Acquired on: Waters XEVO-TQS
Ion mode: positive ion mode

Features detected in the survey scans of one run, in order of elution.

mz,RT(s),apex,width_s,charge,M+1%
181.780,252,8.9e6,16,-,-
181.908,252,8.3e6,16,-,-
182.420,252,8.1e6,14,-,-
182.484,252,6.1e6,12,-,-
181.651,252,5.7e6,18,-,-
182.548,252,5.4e6,14,-,-
100.768,252,2.7e6,51,-,-
128.498,252,2.7e6,18,-,-
118.380,252,2.5e6,14,-,-
295.634,252,2.3e6,16,-,-
222.571,252,2.1e6,35,-,-
126.257,254,4.6e6,29,-,-
126.385,254,4.1e6,31,-,-
114.281,254,3.9e6,33,-,-
131.444,254,3.1e6,22,-,-
221.098,254,3.1e6,96,-,-
134.262,254,2.8e6,77,-,-
239.285,254,2.0e6,16,-,-
112.296,256,6.9e6,20,-,-
111.783,256,6.1e6,24,-,-
149.952,256,4.8e6,18,-,-
177.169,256,3.6e6,61,-,-
179.218,256,2.6e6,29,-,-
223.020,256,2.4e6,33,-,-
222.635,256,2.3e6,12,-,-
223.276,256,2.0e6,14,-,-
85.269,258,4.7e6,12,-,-
126.321,258,4.2e6,29,-,-
85.141,258,3.3e6,31,-,-
84.949,258,3.1e6,37,-,-
224.428,258,3.0e6,8,-,-
85.205,258,2.9e6,12,-,-
160.519,258,2.6e6,8,-,-
101.344,258,2.1e6,14,-,-
221.355,258,2.0e6,8,-,-
223.340,258,1.7e6,24,-,-
112.936,260,7.3e6,16,-,-
112.872,260,6.5e6,18,-,-
112.744,260,6.1e6,14,-,-
112.808,260,5.8e6,24,-,-
177.105,260,3.7e6,41,-,-
85.013,260,3.6e6,31,-,-
85.077,260,3.3e6,29,-,-
179.154,260,3.2e6,20,-,-
160.583,260,3.2e6,39,-,-
295.763,260,3.1e6,24,-,-
222.956,260,2.6e6,29,-,-
221.611,260,2.3e6,35,-,-
283.148,260,2.2e6,18,-,-
194.651,260,2.2e6,29,-,-
100.640,260,2.1e6,8,-,-
96.733,260,2.1e6,33,-,-
130.612,262,9.4e6,6,-,-
293.329,262,2.2e6,59,-,-
146.174,262,2.1e6,20,-,-
126.193,264,5.0e6,49,-,-
133.878,264,3.1e6,55,-,-
121.838,264,3.1e6,31,-,-
158.277,264,2.7e6,18,-,-
97.053,264,2.7e6,18,-,-
222.699,264,2.6e6,12,-,-
223.212,264,2.5e6,65,-,-
87.575,264,2.3e6,37,-,-
122.158,264,2.2e6,10,-,-
157.829,264,1.9e6,12,-,-
227.502,266,5.6e6,16,-,-
150.080,266,4.7e6,65,-,-
223.084,266,2.3e6,18,-,-
177.233,266,2.3e6,16,-,-
453.211,266,2.1e6,18,-,-
126.129,268,4.3e6,33,-,-
114.153,268,4.2e6,82,-,-
125.681,268,3.8e6,22,-,-
125.616,268,3.8e6,20,-,-
113.961,268,3.3e6,53,-,-
122.286,268,3.1e6,10,-,-
134.198,268,2.9e6,55,-,-
113.641,268,2.7e6,69,-,-
453.403,268,2.4e6,22,-,-
453.339,268,2.4e6,18,-,-
117.611,268,2.1e6,20,-,-
223.596,268,2.0e6,16,-,-
113.769,270,3.5e6,110,-,-
194.779,270,3.5e6,45,-,-
195.356,270,3.2e6,51,-,-
113.833,270,2.9e6,69,-,-
235.378,270,2.5e6,8,-,-
222.507,272,3.2e6,20,-,-
194.459,272,3.1e6,8,-,-
220.778,272,3.0e6,65,-,-
150.336,272,2.9e6,10,-,-
179.026,272,2.6e6,45,-,-
223.276,272,2.3e6,16,-,-
130.227,272,2.0e6,22,-,-
130.996,274,2.2e7,20,-,-
130.804,274,2.0e7,14,-,-
130.740,274,1.9e7,14,-,-
130.035,274,3.7e6,12,-,-
145.853,274,3.0e6,59,-,-
130.163,274,2.3e6,24,-,-
163.016,274,1.9e6,24,-,-
178.514,276,4.5e6,128,-,-
117.675,276,3.2e6,69,-,-
100.960,276,3.0e6,31,-,-
133.750,276,2.9e6,39,-,-
148.543,276,2.2e6,14,-,-
170.829,278,4.2e6,51,-,-
179.986,278,2.2e6,18,-,-
165.258,280,5.6e6,16,-,-
160.711,280,5.2e6,12,-,-
161.159,280,4.3e6,33,-,-
161.095,280,3.8e6,122,-,-
165.065,280,3.7e6,12,-,-
161.351,280,3.6e6,29,-,-
148.671,280,3.3e6,51,-,-
148.799,280,3.3e6,49,-,-
453.147,280,2.8e6,20,-,-
452.955,280,2.6e6,18,-,-
194.715,280,2.1e6,24,-,-
118.316,282,4.0e6,27,-,-
176.913,282,3.7e6,94,-,-
128.498,282,3.5e6,22,-,-
160.647,282,3.5e6,61,-,-
199.006,282,3.0e6,24,-,-
166.218,282,2.4e6,22,-,-
133.686,282,2.3e6,82,-,-
283.340,282,2.1e6,20,-,-
56.129,284,2.8e6,69,-,-
239.285,284,2.6e6,18,-,-
234.930,284,2.3e6,37,-,-
283.084,284,2.1e6,18,-,-
88.344,284,1.9e6,14,-,-
150.272,287,4.8e6,90,-,-
292.945,287,3.4e6,108,-,-
113.128,287,3.3e6,27,-,-
222.635,287,2.9e6,16,-,-
238.836,289,4.0e6,53,-,-
87.639,289,3.9e6,86,-,-
235.058,289,3.4e6,14,-,-
216.808,289,3.1e6,45,-,-
292.625,289,2.3e6,24,-,-
295.891,289,2.3e6,14,-,-
177.745,291,1.0e7,77,-,-
134.070,291,4.0e6,118,-,-
235.314,291,2.5e6,29,-,-
99.487,291,2.3e6,57,-,-
233.649,293,5.5e6,35,-,-
238.900,293,3.8e6,33,-,-
195.420,293,3.0e6,22,-,-
176.977,293,2.8e6,80,-,-
236.851,293,2.5e6,29,-,-
69.322,293,2.4e6,57,-,-
179.154,293,2.4e6,16,-,-
148.607,293,2.2e6,35,-,-
171.405,295,4.5e6,80,-,-
182.484,295,4.0e6,33,-,-
280.459,295,3.9e6,53,-,-
237.171,295,3.3e6,31,-,-
234.290,295,3.3e6,31,-,-
101.152,295,3.1e6,18,-,-
237.876,295,2.9e6,16,-,-
222.187,297,5.4e6,92,-,-
238.132,297,3.3e6,27,-,-
114.345,297,3.3e6,18,-,-
55.873,297,2.7e6,45,-,-
113.769,297,2.6e6,8,-,-
221.163,299,4.5e6,37,-,-
239.093,299,4.4e6,55,-,-
68.618,299,4.4e6,202,-,-
179.922,299,3.9e6,27,-,-
134.198,299,3.3e6,20,-,-
194.907,299,3.1e6,12,-,-
296.915,301,3.9e6,18,-,-
128.690,301,3.9e6,67,-,-
224.044,301,3.5e6,10,-,-
235.378,301,3.5e6,45,-,-
194.843,301,3.2e6,14,-,-
222.827,301,2.0e6,22,-,-
464.160,303,9.9e6,10,-,-
463.967,303,9.2e6,10,-,-
464.031,303,9.1e6,10,-,-
464.352,303,9.1e6,10,-,-
464.288,303,9.1e6,10,-,-
464.096,303,8.7e6,14,-,-
464.480,303,8.2e6,10,-,-
464.416,303,8.1e6,14,-,-
55.937,303,3.5e6,27,-,-
237.235,303,3.4e6,27,-,-
223.980,303,3.2e6,20,-,-
234.738,303,3.2e6,20,-,-
237.043,303,2.9e6,33,-,-
239.349,303,2.4e6,24,-,-
463.903,305,5.7e6,16,-,-
129.267,305,3.3e6,24,-,-
239.157,305,3.3e6,51,-,-
285.069,305,2.8e6,24,-,-
145.533,305,2.7e6,27,-,-
235.635,307,1.1e7,77,-,-
236.403,307,1.0e7,35,-,-
117.803,307,3.7e6,29,-,-
233.521,307,3.5e6,53,-,-
217.064,307,3.4e6,106,-,-
180.179,307,3.2e6,53,-,-
194.971,307,3.2e6,88,-,-
238.004,307,3.2e6,14,-,-
233.393,307,2.9e6,29,-,-
224.172,307,2.8e6,14,-,-
179.026,307,2.6e6,22,-,-
508.337,309,1.5e7,14,-,-
235.827,309,1.4e7,51,-,-
508.145,309,1.3e7,12,-,-
235.891,309,1.3e7,65,-,-
236.275,309,1.3e7,39,-,-
235.763,309,1.2e7,73,-,-
236.339,309,1.2e7,33,-,-
508.721,309,7.1e6,14,-,-
147.454,309,3.6e6,57,-,-
56.257,309,3.3e6,20,-,-
145.661,309,3.1e6,65,-,-
236.851,309,2.9e6,10,-,-
178.770,309,2.8e6,73,-,-
113.897,309,2.8e6,14,-,-
113.769,309,2.7e6,10,-,-
133.686,309,2.5e6,12,-,-
236.019,311,1.5e7,35,-,-
236.147,311,1.5e7,33,-,-
235.955,311,1.4e7,43,-,-
552.962,311,9.4e6,14,-,-
553.603,311,9.3e6,14,-,-
236.467,311,7.0e6,41,-,-
236.595,311,4.5e6,29,-,-
222.443,311,4.4e6,100,-,-
171.021,311,4.3e6,63,-,-
128.626,311,4.0e6,71,-,-
129.139,311,4.0e6,147,-,-
237.107,311,4.0e6,20,-,-
55.745,311,3.6e6,31,-,-
100.448,311,3.3e6,67,-,-
236.787,311,3.0e6,31,-,-
552.194,313,1.9e7,8,-,-
552.578,313,1.8e7,12,-,-
552.386,313,1.8e7,14,-,-
552.450,313,1.7e7,12,-,-
552.130,313,1.7e7,6,-,-
552.258,313,1.7e7,6,-,-
552.066,313,1.7e7,6,-,-
552.322,313,1.6e7,14,-,-
552.002,313,1.6e7,12,-,-
552.514,313,1.5e7,14,-,-
236.083,313,1.5e7,47,-,-
551.938,313,1.4e7,6,-,-
236.211,313,1.4e7,37,-,-
552.642,313,1.2e7,6,-,-
551.874,313,1.2e7,8,-,-
235.699,313,1.2e7,53,-,-
553.475,313,1.1e7,14,-,-
553.090,313,1.1e7,12,-,-
553.347,313,9.7e6,14,-,-
552.706,313,8.1e6,14,-,-
553.282,313,7.9e6,14,-,-
553.026,313,7.8e6,16,-,-
552.770,313,7.8e6,12,-,-
552.834,313,7.8e6,14,-,-
553.411,313,7.1e6,12,-,-
236.531,313,6.4e6,27,-,-
69.194,313,6.0e6,84,-,-
216.936,313,4.5e6,41,-,-
236.979,313,4.0e6,35,-,-
237.364,313,4.0e6,31,-,-
170.765,313,3.6e6,181,-,-
214.183,313,3.6e6,14,-,-
118.316,313,3.4e6,12,-,-
87.895,313,3.2e6,20,-,-
101.024,313,2.5e6,10,-,-
282.956,313,2.4e6,12,-,-
597.139,315,2.2e7,12,-,-
597.523,315,1.7e7,12,-,-
597.331,315,1.6e7,12,-,-
597.651,315,1.5e7,10,-,-
597.587,315,1.3e7,10,-,-
597.779,315,8.7e6,12,-,-
170.957,315,4.8e6,108,-,-
181.651,315,4.1e6,33,-,-
237.940,315,3.5e6,10,-,-
178.578,315,3.2e6,165,-,-
117.739,315,3.2e6,10,-,-
214.247,315,3.1e6,14,-,-
236.723,315,3.1e6,14,-,-
359.474,315,3.1e6,10,-,-
128.498,315,2.9e6,18,-,-
641.570,317,1.8e7,12,-,-
56.001,317,3.9e6,31,-,-
56.065,317,3.0e6,20,-,-
239.285,317,2.9e6,12,-,-
193.947,319,6.3e6,69,-,-
222.315,319,5.0e6,84,-,-
194.459,319,4.9e6,31,-,-
195.035,319,3.2e6,96,-,-
146.046,319,2.9e6,90,-,-
194.075,321,7.6e6,67,-,-
221.995,321,6.8e6,51,-,-
194.907,321,4.0e6,14,-,-
194.011,323,5.9e6,77,-,-
293.585,323,5.6e6,29,-,-
146.366,323,5.5e6,59,-,-
238.068,323,3.5e6,39,-,-
118.252,323,3.5e6,102,-,-
128.562,323,3.4e6,29,-,-
251.835,323,3.2e6,20,-,-
293.457,325,8.0e6,20,-,-
194.139,325,7.4e6,77,-,-
193.883,325,6.5e6,75,-,-
194.203,325,6.0e6,80,-,-
194.267,325,5.8e6,71,-,-
252.988,325,5.7e6,8,-,-
194.395,325,5.2e6,96,-,-
145.853,325,4.7e6,65,-,-
177.553,325,4.4e6,51,-,-
146.110,325,3.8e6,41,-,-
293.073,327,1.3e7,22,-,-
293.137,327,1.2e7,27,-,-
148.735,327,1.2e7,10,-,-
148.863,327,1.1e7,12,-,-
149.184,327,1.1e7,8,-,-
292.881,327,1.0e7,27,-,-
158.021,327,9.6e6,6,-,-
157.957,327,9.3e6,12,-,-
148.607,327,8.6e6,16,-,-
158.405,327,8.2e6,12,-,-
292.689,327,8.2e6,20,-,-
193.819,327,5.4e6,73,-,-
68.938,327,4.8e6,94,-,-
239.221,327,3.9e6,69,-,-
149.248,329,1.7e7,8,-,-
148.991,329,1.5e7,8,-,-
148.927,329,1.4e7,10,-,-
99.807,329,1.4e7,92,-,-
149.120,329,1.3e7,10,-,-
149.055,329,1.3e7,12,-,-
293.265,329,1.2e7,22,-,-
148.799,329,1.2e7,14,-,-
148.671,329,1.1e7,18,-,-
293.329,329,1.1e7,22,-,-
292.753,329,1.0e7,22,-,-
177.681,329,8.2e6,118,-,-
148.543,329,7.7e6,10,-,-
293.521,329,6.2e6,24,-,-
145.469,329,5.5e6,92,-,-
150.080,329,5.4e6,22,-,-
150.016,329,5.2e6,47,-,-
224.172,329,3.4e6,22,-,-
177.937,331,1.0e7,122,-,-
178.321,331,9.5e6,139,-,-
178.386,331,8.9e6,106,-,-
177.617,331,7.8e6,92,-,-
226.990,331,7.0e6,53,-,-
149.824,331,5.3e6,55,-,-
74.382,331,4.4e6,80,-,-
194.971,331,4.2e6,20,-,-
177.873,333,1.4e7,61,-,-
178.193,333,1.2e7,88,-,-
178.065,333,1.1e7,120,-,-
272.134,333,9.4e6,8,-,-
280.138,333,6.8e6,67,-,-
271.942,333,6.7e6,12,-,-
272.198,333,6.5e6,8,-,-
279.690,333,6.2e6,75,-,-
217.192,333,5.4e6,96,-,-
181.651,333,3.9e6,16,-,-
294.418,333,3.6e6,16,-,-
228.142,335,4.0e7,8,-,-
228.206,335,4.0e7,8,-,-
228.270,335,3.9e7,8,-,-
228.078,335,3.7e7,10,-,-
227.950,335,3.7e7,8,-,-
228.335,335,3.5e7,8,-,-
228.014,335,3.4e7,10,-,-
228.399,335,3.4e7,8,-,-
227.886,335,3.1e7,8,-,-
227.822,335,3.1e7,8,-,-
228.463,335,3.1e7,8,-,-
250.043,335,2.8e7,8,-,-
227.758,335,2.8e7,8,-,-
227.694,335,2.6e7,8,-,-
250.107,335,2.5e7,6,-,-
250.171,335,2.4e7,6,-,-
228.527,335,2.2e7,8,-,-
250.299,335,2.2e7,6,-,-
249.978,335,2.1e7,12,-,-
249.914,335,2.1e7,12,-,-
250.235,335,2.0e7,6,-,-
249.786,335,1.9e7,8,-,-
250.363,335,1.9e7,6,-,-
249.722,335,1.9e7,8,-,-
249.850,335,1.7e7,8,-,-
250.427,335,1.7e7,6,-,-
228.591,335,1.6e7,6,-,-
292.945,335,1.4e7,22,-,-
249.658,335,1.4e7,6,-,-
250.491,335,1.3e7,12,-,-
